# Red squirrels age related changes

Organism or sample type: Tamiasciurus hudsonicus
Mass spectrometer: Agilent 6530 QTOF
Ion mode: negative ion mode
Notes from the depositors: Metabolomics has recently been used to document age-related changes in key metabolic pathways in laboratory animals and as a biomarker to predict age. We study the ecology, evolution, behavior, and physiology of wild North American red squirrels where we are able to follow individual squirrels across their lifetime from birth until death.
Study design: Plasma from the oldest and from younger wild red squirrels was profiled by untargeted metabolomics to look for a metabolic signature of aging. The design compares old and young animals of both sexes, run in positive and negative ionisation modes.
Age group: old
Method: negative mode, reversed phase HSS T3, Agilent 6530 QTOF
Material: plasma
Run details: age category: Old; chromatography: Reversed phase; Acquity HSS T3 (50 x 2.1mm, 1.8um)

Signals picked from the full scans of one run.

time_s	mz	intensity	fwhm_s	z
1358	726.452	7.3e3	4	1
1358	876.550	4.7e3	5	-
1358	696.408	4.4e3	3	1
1358	708.411	4.2e3	8	1
1358	750.427	4.1e3	4	1
1358	712.407	3.3e3	2	-
1358	914.539	3.0e3	4	1
1358	759.594	2.4e3	3	1
1358	729.440	2.4e3	4	-
1358	678.400	2.1e3	10	1
1358	748.439	2.0e3	13	-
1358	778.466	1.9e3	5	-
1358	714.501	1.8e3	2	-
1358	736.431	1.6e3	5	1
1358	780.453	1.6e3	4	-
1358	483.314	1.5e3	4	-
1358	883.533	1.4e3	8	-
1358	769.459	1.4e3	3	-
1358	538.352	1.3e3	3	-
1358	798.461	1.2e3	4	-
1358	599.508	6.2e3	4	1
1358	922.533	5.4e3	13	1
1358	542.336	4.3e3	3	1
1358	904.523	4.0e3	9	1
1358	426.170	3.7e3	3	1
1358	706.417	3.7e3	7	1
1358	690.418	3.5e3	3	1
1358	299.226	3.3e3	3	-
1358	745.575	3.2e3	3	1
1358	634.386	3.0e3	3	1
1358	764.442	3.0e3	9	-
1358	382.146	2.9e3	3	-
1358	766.448	2.5e3	14	-
1358	794.463	2.3e3	3	1
1358	450.307	2.3e3	5	-
1358	916.553	2.3e3	4	1
1358	353.143	2.1e3	4	-
1358	648.388	2.0e3	4	-
1358	900.542	2.0e3	9	1
1358	440.151	1.9e3	3	-
